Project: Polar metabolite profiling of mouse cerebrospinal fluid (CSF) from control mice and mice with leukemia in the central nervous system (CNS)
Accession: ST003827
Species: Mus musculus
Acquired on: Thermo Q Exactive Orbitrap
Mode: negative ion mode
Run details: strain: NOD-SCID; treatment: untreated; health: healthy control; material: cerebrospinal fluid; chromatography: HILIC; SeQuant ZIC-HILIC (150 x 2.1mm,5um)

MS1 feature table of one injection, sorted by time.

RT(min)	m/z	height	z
8.14	164.057	4.6e5	-
8.14	318.064	3.8e5	-
8.14	235.066	3.8e5	-
8.16	370.064	4.5e5	-
8.17	104.035	5.9e5	-
8.17	100.988	4.8e5	-
8.20	290.057	1.7e6	-
8.20	335.016	1.4e6	-
8.20	364.042	9.3e5	-
8.20	507.080	7.8e5	-
8.20	266.999	6.0e5	-
8.20	366.998	4.3e5	-
8.20	253.093	4.0e5	-
8.20	335.204	4.0e5	-
8.22	234.062	3.4e6	-
8.22	376.051	1.3e6	-
8.22	155.018	1.2e6	-
8.22	197.009	8.9e5	-
8.22	127.021	7.2e5	-
8.22	73.029	7.0e5	-
8.22	132.019	6.2e5	-
8.22	334.882	5.6e5	-
8.22	187.042	5.6e5	-
8.22	152.996	4.2e5	-
8.22	430.157	3.8e5	-
8.24	446.991	2.9e6	1
8.25	353.054	3.5e6	1
8.25	131.035	1.7e6	-
8.25	170.994	1.3e6	-
8.25	542.046	1.2e6	1
8.25	232.046	1.0e6	-
8.25	83.762	9.8e5	-
8.25	81.046	9.3e5	-
8.25	103.007	9.1e5	-
8.25	103.000	6.8e5	-
8.25	360.038	6.6e5	-
8.25	352.057	6.4e5	-
8.25	231.032	5.9e5	-
8.25	154.051	5.9e5	-
8.25	160.062	5.3e5	-
8.25	354.094	4.0e5	-
8.25	172.062	4.0e5	-
8.28	163.018	3.2e6	-
8.28	321.083	1.7e6	1
8.28	457.084	1.3e6	-
8.28	163.015	1.3e6	-
8.28	372.078	9.9e5	-
8.28	261.073	8.4e5	-
8.28	247.094	7.7e5	-
8.28	354.068	7.0e5	-
8.28	333.084	4.5e5	-
8.28	521.096	3.9e5	-
8.28	319.079	3.8e5	-
8.28	290.088	3.8e5	-
8.29	353.090	2.0e6	-
8.30	204.051	2.9e6	-
8.30	173.082	1.1e6	-
8.30	247.063	9.9e5	-
8.30	132.030	5.1e5	-
8.30	371.019	4.7e5	-
8.30	304.068	4.1e5	-
8.33	153.031	4.8e6	-
8.33	393.082	1.1e6	-
8.33	162.969	1.1e6	-
8.33	386.095	6.3e5	-
8.33	269.962	6.2e5	-
8.33	89.007	4.8e5	-
8.33	287.052	3.9e5	-
8.35	394.081	3.1e6	1
8.35	181.072	4.8e6	-
8.35	103.007	8.2e5	-
8.35	320.063	7.9e5	-
8.35	271.960	6.9e5	-
8.35	352.094	6.3e5	-
8.35	199.025	6.2e5	-
8.35	229.959	4.6e5	-
8.38	249.042	4.7e6	-
8.38	291.072	4.2e6	1
8.38	117.019	3.6e6	-
8.38	82.030	1.8e6	-
8.38	123.056	1.7e6	-
8.38	135.056	1.7e6	-
8.38	126.020	1.4e6	-
8.38	323.043	1.2e6	-
8.38	325.095	6.5e5	-
8.38	157.037	5.1e5	-
8.38	274.057	4.4e5	-
8.41	373.070	3.5e6	1
8.41	86.025	3.1e6	-
8.41	273.062	1.3e6	-
8.41	282.976	7.5e5	-
8.41	139.051	7.0e5	-
8.41	135.071	6.9e5	-
8.41	280.978	6.9e5	-
8.41	401.037	6.2e5	-
8.41	357.047	5.5e5	-
8.41	297.047	5.3e5	-
8.41	224.763	5.1e5	-
8.41	243.062	5.1e5	-
8.41	142.015	5.0e5	-
8.41	178.992	4.9e5	-
8.41	433.099	4.3e5	-
8.41	271.046	4.1e5	-
8.43	154.999	3.7e6	-
8.43	219.051	3.2e6	-
8.43	109.041	2.9e6	-
8.43	80.917	2.2e6	-
8.43	78.919	1.9e6	-
8.43	244.949	1.2e6	-
8.43	121.041	1.2e6	-
8.43	213.982	1.1e6	-
8.43	249.062	1.1e6	-
8.43	217.049	9.1e5	-
8.43	197.003	8.7e5	-
8.43	202.044	7.8e5	-
8.43	202.049	7.6e5	-
8.43	387.068	6.6e5	-
8.43	375.086	5.6e5	-
8.43	345.047	5.5e5	-
8.43	407.083	5.3e5	-
8.43	198.986	5.0e5	-
8.43	161.026	4.4e5	-
8.45	345.075	2.8e6	-
8.46	157.062	2.1e6	-
8.46	403.112	1.3e6	-
8.46	184.025	7.6e5	-
8.46	344.079	7.1e5	-
8.46	239.020	6.0e5	-
8.46	220.984	5.9e5	-
8.46	376.089	5.3e5	-
8.46	267.015	5.2e5	-
8.46	403.053	5.1e5	-
8.46	411.069	3.8e5	-
8.46	248.078	3.8e5	-
8.48	309.053	3.8e6	1
8.49	167.021	3.1e6	-
8.49	162.969	1.7e6	-
8.49	435.096	4.3e5	-
8.51	546.958	2.2e6	-
8.51	212.057	2.0e6	-
8.51	211.001	1.9e6	-
8.51	103.000	1.5e6	-
8.51	216.954	1.4e6	-
8.51	322.078	8.4e5	-
8.51	245.044	8.0e5	-
8.51	308.982	4.5e5	-
8.51	449.006	4.4e5	-
8.51	301.067	3.9e5	-
8.53	506.981	2.2e6	1
8.53	343.015	8.7e5	-
8.53	331.054	8.4e5	-
8.54	515.035	4.0e6	1
8.54	229.977	3.3e6	-
8.54	134.990	2.8e6	-
8.54	135.040	1.4e6	-
8.54	371.029	1.3e6	-
8.54	489.057	1.3e6	1
8.54	391.001	1.2e6	-
8.54	293.069	9.8e5	-
8.54	367.100	9.3e5	-
8.54	398.095	7.7e5	-
8.54	315.020	7.1e5	-
8.54	363.057	6.2e5	-
8.54	379.100	6.0e5	-
8.54	247.027	5.9e5	-
8.54	279.033	5.4e5	-
8.54	419.997	4.8e5	-
8.54	312.072	4.5e5	-
8.56	353.019	1.7e6	-
8.56	351.055	1.2e6	-
8.57	134.987	3.3e6	-
8.57	135.022	2.6e6	-
8.57	214.956	2.2e6	-
8.57	342.022	1.9e6	1
8.57	338.078	1.8e6	-
8.57	135.047	1.8e6	-
8.57	394.009	1.6e6	-
8.57	215.068	1.5e6	-
8.57	135.019	1.5e6	-
8.57	135.011	1.4e6	-
8.57	246.062	1.4e6	-
8.57	517.051	1.2e6	-
8.57	259.046	1.2e6	-
8.57	351.003	9.7e5	-
8.57	242.951	9.4e5	-
8.57	197.003	8.4e5	-
8.57	261.073	7.2e5	-
8.57	306.065	7.1e5	-
8.57	375.115	7.0e5	-
8.57	461.061	7.0e5	-
8.57	350.055	6.5e5	-
8.57	345.068	6.5e5	-
8.57	547.961	5.8e5	-
8.57	331.088	5.8e5	-
8.57	233.030	5.1e5	-
8.58	295.013	4.7e6	1
8.58	316.991	2.7e6	-
8.58	329.062	1.5e6	-
8.58	343.034	1.4e6	-
8.58	325.024	1.2e6	-
